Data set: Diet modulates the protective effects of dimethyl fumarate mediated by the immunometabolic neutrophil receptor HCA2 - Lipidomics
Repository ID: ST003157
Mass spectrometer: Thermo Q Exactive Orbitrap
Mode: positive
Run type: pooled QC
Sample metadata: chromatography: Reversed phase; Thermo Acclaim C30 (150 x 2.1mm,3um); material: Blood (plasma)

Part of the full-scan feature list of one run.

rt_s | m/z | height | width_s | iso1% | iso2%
879 | 603.534 | 2.4e6 | 11 | 44 | 10
879 | 638.571 | 1.8e6 | 13 | 42 | -
879 | 1228.028 | 9.7e5 | 9 | 82 | 41
879 | 1163.976 | 7.3e5 | 8 | 82 | 33
879 | 828.587 | 6.0e5 | 12 | 49 | 19
879 | 659.500 | 3.7e5 | 13 | 51 | 13
879 | 339.289 | 3.5e5 | 15 | 20 | -
879 | 918.557 | 2.2e5 | 12 | 45 | -
879 | 1264.066 | 2.1e5 | 9 | 104 | -
879 | 854.660 | 1.8e5 | 17 | 47 | -
879 | 986.546 | 1.8e5 | 10 | 53 | -
879 | 972.734 | 1.6e5 | 12 | 46 | -
879 | 711.514 | 1.4e5 | 11 | - | -
881 | 774.636 | 3.0e6 | 25 | 51 | 13
881 | 649.479 | 2.7e6 | 14 | 39 | 12
881 | 850.667 | 2.3e6 | 22 | 55 | 15
881 | 1254.044 | 2.1e6 | 11 | 86 | 38
881 | 411.346 | 1.8e6 | 11 | 27 | 6
881 | 439.378 | 1.6e6 | 11 | 30 | 4
881 | 669.577 | 2.6e5 | 11 | - | -
881 | 656.582 | 2.6e5 | 9 | 38 | -
881 | 701.493 | 2.4e5 | 11 | 44 | -
883 | 670.573 | 2.6e5 | 11 | 33 | -
883 | 1259.996 | 1.9e5 | 9 | 84 | -
885 | 824.553 | 5.1e5 | 8 | 52 | -
885 | 640.577 | 2.8e5 | 14 | - | -
885 | 892.540 | 2.6e5 | 8 | - | -
887 | 780.589 | 3.3e6 | 14 | 51 | -
887 | 802.572 | 7.9e5 | 11 | 42 | -
887 | 828.643 | 7.3e5 | 17 | 67 | 21
887 | 1030.601 | 2.5e5 | 31 | 74 | -
887 | 1244.593 | 2.0e5 | 25 | - | -
887 | 770.603 | 1.9e5 | 36 | - | -
887 | 549.485 | 1.4e5 | 14 | - | -
890 | 1039.627 | 1.9e6 | 17 | 57 | 17
890 | 893.623 | 1.1e6 | 19 | 75 | 46
890 | 1446.180 | 9.2e5 | 8 | - | -
890 | 798.636 | 7.7e5 | 15 | 23 | -
890 | 961.610 | 6.5e5 | 19 | 41 | 35
890 | 796.618 | 5.7e5 | 24 | 46 | -
890 | 1456.203 | 5.0e5 | 16 | - | -
890 | 1343.985 | 4.8e5 | 11 | 112 | -
890 | 872.649 | 4.7e5 | 22 | 62 | -
890 | 794.642 | 3.2e5 | 37 | - | -
890 | 1165.573 | 2.5e5 | 19 | - | -
890 | 1033.610 | 2.2e5 | 16 | 80 | -
890 | 1638.230 | 1.7e5 | 10 | - | -
890 | 978.600 | 1.5e5 | 19 | - | -
890 | 1257.608 | 1.4e5 | 19 | - | -
890 | 820.618 | 1.3e5 | 22 | - | -
890 | 804.551 | 1.3e5 | 29 | - | -
892 | 1506.899 | 5.1e6 | 13 | 79 | 42
892 | 1501.945 | 5.0e6 | 13 | 77 | 39
892 | 971.640 | 3.0e6 | 17 | 55 | 16
892 | 846.632 | 2.0e6 | 16 | 54 | -
892 | 1626.359 | 1.8e6 | 11 | 105 | 61
892 | 851.637 | 1.8e6 | 13 | 64 | 18
892 | 962.719 | 1.3e6 | 11 | 73 | 17
892 | 1242.002 | 1.3e6 | 11 | 213 | -
892 | 836.165 | 1.2e6 | 11 | 33 | -
892 | 920.642 | 1.0e6 | 17 | 57 | -
892 | 1717.333 | 9.1e5 | 11 | - | -
892 | 776.591 | 9.0e5 | 16 | 54 | -
892 | 1182.273 | 8.3e5 | 13 | 134 | -
892 | 917.668 | 7.8e5 | 17 | 74 | 18
892 | 1275.997 | 7.7e5 | 11 | 163 | -
892 | 1309.992 | 6.6e5 | 11 | 139 | -
892 | 1528.879 | 6.5e5 | 13 | 88 | -
892 | 1589.615 | 6.2e5 | 8 | - | -
892 | 775.935 | 5.6e5 | 13 | 102 | -
892 | 869.657 | 5.3e5 | 11 | 95 | -
892 | 795.673 | 4.9e5 | 13 | 50 | -
892 | 1053.643 | 4.9e5 | 19 | 65 | -
892 | 988.630 | 4.2e5 | 17 | 54 | -
892 | 904.153 | 4.2e5 | 13 | - | -
892 | 1378.480 | 4.2e5 | 13 | - | -
892 | 467.408 | 4.0e5 | 11 | - | -
892 | 872.731 | 3.9e5 | 13 | 51 | -
892 | 1466.907 | 3.7e5 | 13 | 74 | 70
892 | 1216.268 | 3.5e5 | 15 | 118 | -
892 | 1597.874 | 3.4e5 | 11 | - | -
892 | 1271.985 | 3.3e5 | 11 | - | -
892 | 1232.014 | 3.0e5 | 11 | - | -
892 | 1056.618 | 3.0e5 | 19 | 59 | -
892 | 1378.983 | 2.8e5 | 11 | - | -
892 | 1171.283 | 2.8e5 | 15 | 89 | -
892 | 898.666 | 2.5e5 | 22 | - | -
892 | 965.622 | 2.4e5 | 16 | 80 | -
892 | 972.141 | 2.3e5 | 11 | - | -
892 | 815.768 | 2.3e5 | 15 | - | -
892 | 1412.471 | 2.3e5 | 13 | - | -
892 | 780.552 | 2.3e5 | 27 | 61 | -
892 | 914.619 | 2.2e5 | 19 | - | -
892 | 938.651 | 2.2e5 | 15 | - | -
892 | 1151.827 | 2.0e5 | 13 | 80 | -
892 | 1305.979 | 1.9e5 | 13 | - | -
892 | 1250.763 | 1.8e5 | 11 | - | -
892 | 1272.486 | 1.6e5 | 13 | - | -
892 | 571.550 | 1.2e5 | 58 | - | -
892 | 980.592 | 1.1e5 | 17 | - | -
